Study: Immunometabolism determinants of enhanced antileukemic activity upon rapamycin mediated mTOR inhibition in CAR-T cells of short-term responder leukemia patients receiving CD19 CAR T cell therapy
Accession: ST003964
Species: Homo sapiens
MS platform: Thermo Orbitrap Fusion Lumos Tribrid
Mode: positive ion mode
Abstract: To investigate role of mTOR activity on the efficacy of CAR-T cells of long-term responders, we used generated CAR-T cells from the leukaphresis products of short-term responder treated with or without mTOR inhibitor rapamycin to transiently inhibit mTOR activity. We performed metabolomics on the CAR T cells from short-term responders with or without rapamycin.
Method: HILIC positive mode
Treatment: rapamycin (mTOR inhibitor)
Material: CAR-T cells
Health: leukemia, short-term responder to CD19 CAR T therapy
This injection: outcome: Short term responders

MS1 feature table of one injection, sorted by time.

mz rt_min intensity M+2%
299.9982 10.68 2.5e5 -
601.0290 10.68 2.4e5 -
504.0355 10.68 2.3e5 -
277.9986 10.68 1.5e5 -
518.0191 10.68 1.5e5 -
195.9956 10.68 1.3e5 -
249.0260 10.69 1.3e6 -
340.0292 10.69 1.1e6 -
278.0162 10.69 2.2e5 -
336.0014 10.69 2.0e5 -
286.9818 10.69 2.0e5 -
687.0509 10.70 6.1e5 -
665.0690 10.70 5.9e5 -
506.0444 10.70 4.6e5 -
484.0628 10.70 2.2e5 -
491.0537 10.70 2.1e5 -
672.0599 10.70 1.9e5 -
628.0964 10.70 1.7e5 -
462.0811 10.70 1.7e5 -
327.0307 10.70 1.7e5 -
643.0870 10.70 1.6e5 -
204.9789 10.70 1.6e5 -
303.0565 10.70 1.3e5 -
308.9640 10.70 1.2e5 -
194.1176 10.71 1.4e6 -
477.0718 10.71 1.1e6 -
325.0384 10.71 5.9e5 -
310.0505 10.71 3.9e5 -
118.0862 10.71 3.9e5 -
349.0124 10.71 2.3e5 -
307.0317 10.71 1.9e5 -
314.0202 10.71 1.6e5 -
498.0478 10.71 1.5e5 -
83.0604 10.72 1.3e6 -
106.0862 10.72 6.5e5 -
166.0167 10.72 6.2e5 -
81.0447 10.72 4.8e5 -
332.0323 10.72 4.7e5 -
80.1310 10.72 4.6e5 -
162.9978 10.72 3.4e5 -
182.9970 10.72 2.3e5 -
359.1243 10.72 2.3e5 -
329.0137 10.72 2.3e5 -
122.0812 10.72 1.8e5 -
184.9799 10.72 1.3e5 -
118.1226 10.73 1.5e6 -
124.0869 10.73 3.6e5 -
173.1285 10.73 1.9e5 -
370.9944 10.73 1.8e5 -
621.1049 10.73 1.5e5 -
100.1121 10.73 1.2e5 -
439.9980 10.74 1.2e5 -
451.0647 10.75 1.4e5 -
252.0005 10.75 1.2e5 -
412.9794 10.75 1.2e5 -
517.0160 10.76 5.5e5 -
273.9825 10.76 2.0e5 -
436.0168 10.76 1.4e5 -
241.0854 10.77 1.2e6 5
263.0674 10.77 5.2e5 -
285.0493 10.77 4.3e5 -
228.9974 10.77 2.5e5 -
246.9636 10.77 2.3e5 -
311.0006 10.77 1.7e5 -
599.0197 10.77 1.5e5 -
376.9720 10.77 1.2e5 -
254.9829 10.78 6.7e5 -
187.0054 10.78 2.8e5 -
153.0635 10.78 1.4e5 -
367.0520 10.78 1.2e5 -
107.9668 10.78 1.2e5 -
217.1047 10.79 7.2e5 -
597.0105 10.79 4.7e5 -
180.9785 10.79 4.0e5 -
556.9952 10.79 2.9e5 -
366.9752 10.79 2.6e5 -
86.0964 10.79 2.4e5 -
334.1066 10.79 2.3e5 -
336.9861 10.79 1.4e5 -
448.9782 10.79 1.3e5 -
456.9655 10.79 1.3e5 -
282.9779 10.79 1.2e5 -
262.9816 10.80 8.9e5 -
284.9725 10.80 7.2e5 8
292.9599 10.80 5.7e5 -
226.9880 10.80 4.1e5 -
426.9876 10.80 3.4e5 -
374.9626 10.80 3.1e5 -
186.9872 10.80 2.7e5 -
297.9889 10.80 1.6e5 -
663.4532 10.80 1.4e5 -
246.9511 10.80 1.4e5 -
638.9981 10.80 1.4e5 -
326.9572 10.80 1.2e5 -
344.9846 10.81 8.4e5 -
128.9535 10.81 6.7e5 -
244.9541 10.81 4.3e5 -
271.9730 10.81 2.2e5 -
162.0087 10.81 2.1e5 -
508.9905 10.81 1.6e5 -
104.9882 10.81 1.6e5 -
408.9601 10.81 1.3e5 -
118.1226 10.82 1.5e6 -
164.9300 10.82 1.7e5 -
106.0862 10.83 4.7e5 -
465.0400 10.83 3.5e5 -
139.1230 10.83 1.7e5 -
355.0204 10.84 1.4e6 -
311.0567 10.84 1.1e6 -
383.0372 10.84 8.2e5 -
521.0358 10.84 3.2e5 -
499.0540 10.84 2.1e5 -
467.0492 10.84 2.0e5 -
497.0760 10.84 1.3e5 -
529.0801 10.85 6.1e5 -
551.0623 10.85 5.8e5 -
507.0979 10.85 2.7e5 -
362.0608 10.85 2.1e5 -
197.0371 10.85 1.5e5 -
725.1218 10.85 1.3e5 -
721.5063 10.85 1.2e5 -
478.0734 10.85 1.1e5 -
74.0964 10.86 1.0e6 -
559.1063 10.86 8.8e5 -
581.0884 10.86 5.9e5 -
537.1246 10.86 5.4e5 -
319.1010 10.86 3.6e5 -
340.0787 10.86 2.1e5 -
747.1036 10.86 1.6e5 -
81.0447 10.87 5.0e5 -
312.0602 10.87 4.7e5 -
213.0232 10.87 4.3e5 -
175.0673 10.87 3.9e5 -
279.0523 10.87 3.0e5 -
515.1427 10.87 2.8e5 -
351.1314 10.87 1.7e5 -
373.1133 10.87 1.7e5 -
282.0269 10.87 1.6e5 -
317.0082 10.87 1.5e5 -
486.1196 10.87 1.5e5 -
755.1483 10.87 1.4e5 -
588.1293 10.87 1.4e5 -
288.2536 10.87 1.4e5 -
777.1291 10.87 1.3e5 -
366.0083 10.87 1.3e5 -
251.9697 10.87 1.2e5 -
456.0887 10.87 1.2e5 -
83.0604 10.88 1.4e6 -
589.1330 10.88 1.0e6 -
290.0784 10.88 9.8e5 -
545.1689 10.88 9.5e5 -
370.1057 10.88 8.7e5 -
348.1239 10.88 7.8e5 -
106.0862 10.88 7.1e5 -
567.1507 10.88 6.7e5 -
125.1073 10.88 6.2e5 -
611.1147 10.88 5.4e5 -
523.1871 10.88 4.6e5 -
392.0877 10.88 4.1e5 -
218.0279 10.88 3.8e5 -
414.0697 10.88 2.5e5 -
365.0916 10.88 2.0e5 -
162.9978 10.88 1.9e5 -
429.0678 10.88 1.9e5 -
343.1101 10.88 1.6e5 -
387.0731 10.88 1.5e5 -
232.0590 10.88 1.5e5 -
359.0398 10.88 1.4e5 -
142.9481 10.88 1.3e5 -
329.1572 10.88 1.2e5 -
224.0701 10.89 3.2e5 -
235.0053 10.89 1.9e5 -
246.0520 10.89 1.5e5 -
273.0354 10.89 1.4e5 -
337.0578 10.89 1.2e5 -
479.1115 10.90 1.4e6 -
257.0548 10.90 2.6e5 -
359.1245 10.90 2.5e5 -
118.1226 10.91 1.3e6 -
299.0439 10.91 2.8e5 -
228.0201 10.91 1.4e5 -
430.1614 10.91 1.4e5 -
447.0759 10.92 4.4e5 -
259.0724 10.94 1.0e6 -
302.1146 10.94 6.4e5 -
497.1711 10.94 5.7e5 -
269.0806 10.94 4.1e5 -
221.0956 10.95 8.8e5 -
235.1827 10.95 5.2e5 -
157.1335 10.95 4.5e5 -
115.0866 10.95 3.8e5 -
81.9204 10.95 3.6e5 -
106.2689 10.95 3.5e5 -
533.1243 10.95 3.3e5 -
243.1288 10.96 5.4e5 -
241.0869 10.96 4.8e5 -
195.0797 10.96 4.8e5 -
97.0760 10.96 4.1e5 -
99.0906 10.96 3.6e5 -
116.0706 10.96 2.6e5 -
